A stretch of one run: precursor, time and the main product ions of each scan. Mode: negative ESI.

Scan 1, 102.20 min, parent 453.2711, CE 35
strong (>30%): 407.400

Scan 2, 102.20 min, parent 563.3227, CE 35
strong (>30%): 255.302 269.097
medium (5-30%): 162.983 311.069 431.212 545.460

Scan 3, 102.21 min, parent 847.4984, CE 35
strong (>30%): 701.575 702.600
medium (5-30%): 683.576

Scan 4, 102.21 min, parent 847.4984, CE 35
strong (>30%): 702.556
medium (5-30%): 684.636 701.588 703.628

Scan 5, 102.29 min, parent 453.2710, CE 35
strong (>30%): 407.343

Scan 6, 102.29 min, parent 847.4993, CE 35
strong (>30%): 701.571 702.550
medium (5-30%): 683.584

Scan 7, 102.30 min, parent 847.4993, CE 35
strong (>30%): 702.580
medium (5-30%): 684.562 701.518 703.679

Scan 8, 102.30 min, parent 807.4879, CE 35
strong (>30%): 760.573 761.537
medium (5-30%): 466.822 511.188 649.943 705.083 729.820 759.849 763.369 771.525 779.673 789.016 789.853
weak (<5%): 630.006

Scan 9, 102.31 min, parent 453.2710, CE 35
strong (>30%): 408.348
medium (5-30%): 407.362 435.237 436.241

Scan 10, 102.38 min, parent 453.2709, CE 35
strong (>30%): 407.328

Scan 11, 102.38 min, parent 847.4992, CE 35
strong (>30%): 701.552 702.627
medium (5-30%): 683.524

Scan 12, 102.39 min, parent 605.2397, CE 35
strong (>30%): 529.355
medium (5-30%): 573.082

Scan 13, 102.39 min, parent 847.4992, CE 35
strong (>30%): 702.553
medium (5-30%): 684.633 701.579 703.552

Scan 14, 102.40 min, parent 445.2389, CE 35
strong (>30%): 381.145 400.321 401.435
medium (5-30%): 261.236 345.668 369.329 407.399 409.418 413.480 426.465 427.385 429.177 430.386 437.260

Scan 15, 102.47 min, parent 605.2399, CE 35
strong (>30%): 529.314
medium (5-30%): 573.081

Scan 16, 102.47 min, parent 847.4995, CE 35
strong (>30%): 701.552
medium (5-30%): 683.596

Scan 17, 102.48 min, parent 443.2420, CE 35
strong (>30%): 353.423 387.398 399.198 407.341 415.428 425.510 428.217
medium (5-30%): 273.923 293.152 335.321 388.767 389.437 394.910 429.251

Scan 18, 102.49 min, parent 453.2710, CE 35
strong (>30%): 408.455

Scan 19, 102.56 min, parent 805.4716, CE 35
strong (>30%): 758.455 759.460

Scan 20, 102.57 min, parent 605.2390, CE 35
strong (>30%): 529.340 573.124
medium (5-30%): 269.013
weak (<5%): 561.319

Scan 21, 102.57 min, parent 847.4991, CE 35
strong (>30%): 701.549
medium (5-30%): 683.516

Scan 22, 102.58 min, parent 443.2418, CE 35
strong (>30%): 387.423 389.392 397.014 399.736 407.422 425.518
medium (5-30%): 227.200 256.202 371.252 399.000 415.462 416.274 428.297 429.138

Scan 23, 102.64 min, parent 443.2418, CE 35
strong (>30%): 353.331 387.472 399.415 407.472 425.313
medium (5-30%): 217.094 337.086 355.796 357.107 389.376 397.135 401.829 415.440 428.700

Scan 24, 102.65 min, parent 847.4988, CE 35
strong (>30%): 701.568
medium (5-30%): 683.659

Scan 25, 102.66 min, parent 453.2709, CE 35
strong (>30%): 408.358
weak (<5%): 436.117

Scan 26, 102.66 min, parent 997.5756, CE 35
strong (>30%): 978.685 979.561 980.616
medium (5-30%): 471.412 474.806 673.112 781.620 850.459 877.656 932.911 935.714 937.860 953.702
weak (<5%): 930.998

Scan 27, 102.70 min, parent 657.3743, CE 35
strong (>30%): 613.473

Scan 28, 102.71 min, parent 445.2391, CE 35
strong (>30%): 381.119 401.335 413.404
medium (5-30%): 145.108 290.338 317.367 371.336 391.293 400.448 407.204 408.374 409.247 426.497 427.332

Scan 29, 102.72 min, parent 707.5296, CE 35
strong (>30%): 299.315 653.568 689.680
medium (5-30%): 487.748 606.580 623.409 643.262 645.156 647.491 648.987 661.445 663.892 670.508 688.871

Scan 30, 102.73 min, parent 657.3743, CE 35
strong (>30%): 613.543 614.493

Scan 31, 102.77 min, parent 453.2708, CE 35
strong (>30%): 407.336

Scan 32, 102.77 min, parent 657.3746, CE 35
strong (>30%): 613.457

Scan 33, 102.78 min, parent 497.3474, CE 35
strong (>30%): 141.026 184.990
medium (5-30%): 167.147 434.345 435.529 437.360 467.450 478.992 480.685 481.384
weak (<5%): 409.348 439.304

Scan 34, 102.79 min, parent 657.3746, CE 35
strong (>30%): 613.609 614.524

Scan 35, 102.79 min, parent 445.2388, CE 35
strong (>30%): 381.108 400.454 427.452
medium (5-30%): 332.288 355.288 357.359 360.198 383.413 386.921 407.356 413.429 425.318 426.476 429.332

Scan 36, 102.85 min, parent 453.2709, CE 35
strong (>30%): 407.341
weak (<5%): 435.032

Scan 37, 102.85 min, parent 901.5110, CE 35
strong (>30%): 755.630
medium (5-30%): 737.637

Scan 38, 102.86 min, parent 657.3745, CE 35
strong (>30%): 613.497
medium (5-30%): 301.174
weak (<5%): 639.313

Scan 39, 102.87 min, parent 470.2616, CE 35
strong (>30%): 426.331 451.439 452.451
medium (5-30%): 355.388 395.380 423.504 453.251
weak (<5%): 381.456 414.422 455.474

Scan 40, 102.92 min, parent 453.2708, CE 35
strong (>30%): 407.349
medium (5-30%): 435.035

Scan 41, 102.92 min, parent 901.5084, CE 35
strong (>30%): 755.560
medium (5-30%): 737.589

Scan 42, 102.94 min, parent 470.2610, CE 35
strong (>30%): 426.368 451.504 452.332
medium (5-30%): 407.456 433.668
weak (<5%): 395.352

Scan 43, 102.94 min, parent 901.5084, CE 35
strong (>30%): 755.606 756.641
medium (5-30%): 737.562
weak (<5%): 738.621

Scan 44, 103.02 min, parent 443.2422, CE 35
strong (>30%): 353.333 387.412 407.436
medium (5-30%): 335.264 337.211 355.002 356.358 375.029 396.466 397.432 399.430 416.288 424.308 427.486

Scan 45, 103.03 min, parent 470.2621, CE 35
strong (>30%): 451.480 452.420
medium (5-30%): 390.439 426.298

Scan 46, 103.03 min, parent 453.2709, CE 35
strong (>30%): 408.364
medium (5-30%): 407.501

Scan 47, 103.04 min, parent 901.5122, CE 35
strong (>30%): 755.595
medium (5-30%): 737.658

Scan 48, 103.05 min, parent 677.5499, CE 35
strong (>30%): 613.031 615.716 633.350 659.802
medium (5-30%): 286.997 427.501 517.528 589.688 593.202 631.229 641.695 645.373 658.882 661.056

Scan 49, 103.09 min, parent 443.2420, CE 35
strong (>30%): 407.358
medium (5-30%): 222.871 283.192 343.044 353.276 368.283 383.743 389.241 399.253 400.307 406.465 423.161 424.445 425.293

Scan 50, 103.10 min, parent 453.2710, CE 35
strong (>30%): 408.376
medium (5-30%): 407.351 435.779

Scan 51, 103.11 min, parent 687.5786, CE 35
strong (>30%): 641.689
medium (5-30%): 643.551
weak (<5%): 655.715 670.184

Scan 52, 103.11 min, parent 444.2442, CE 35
strong (>30%): 332.798 343.080 358.272 387.414 398.175 402.272 408.392 425.457 439.283
medium (5-30%): 145.022 289.224 381.221 423.391 430.141

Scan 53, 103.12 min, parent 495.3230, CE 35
strong (>30%): 431.036 476.429 477.401
medium (5-30%): 182.080 389.227 450.549 451.436 463.521 478.533 479.264
weak (<5%): 449.392

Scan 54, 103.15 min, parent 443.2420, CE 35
strong (>30%): 398.914 407.457 425.267
medium (5-30%): 152.953 293.119 331.273 371.205 382.161 383.339 397.179 401.713 414.270 415.384 424.456

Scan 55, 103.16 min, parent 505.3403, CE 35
strong (>30%): 459.532
medium (5-30%): 259.183 461.409 462.151 487.324 490.271

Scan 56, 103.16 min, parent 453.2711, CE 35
strong (>30%): 407.498 408.362
medium (5-30%): 436.105

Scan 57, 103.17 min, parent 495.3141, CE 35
strong (>30%): 431.044 476.393 477.441
medium (5-30%): 182.060 433.684 449.686 451.511 459.267 478.269 479.362
weak (<5%): 419.367 437.694 450.374 480.397

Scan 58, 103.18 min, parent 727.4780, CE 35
strong (>30%): 581.470
medium (5-30%): 313.277 413.277 431.450 641.771 683.357 709.605
weak (<5%): 267.250 663.238 712.044

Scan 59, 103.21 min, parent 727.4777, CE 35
strong (>30%): 581.575
medium (5-30%): 313.301 431.401 683.500 709.489

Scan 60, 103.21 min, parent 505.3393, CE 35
strong (>30%): 460.742 461.464 487.538
medium (5-30%): 363.167 407.207 421.372 427.517 447.329 449.476 458.367 462.516 486.867 488.510 489.583

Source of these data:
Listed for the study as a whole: Petroselinum crispum, blank sample
Instrument: LTQ-FT (Thermo Fisher Scientific)
Run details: organism: Petroselinum crispum; treatment: cultivation shelf grown; cultivar: Paramount
Study: LC-MS analysis of parsley
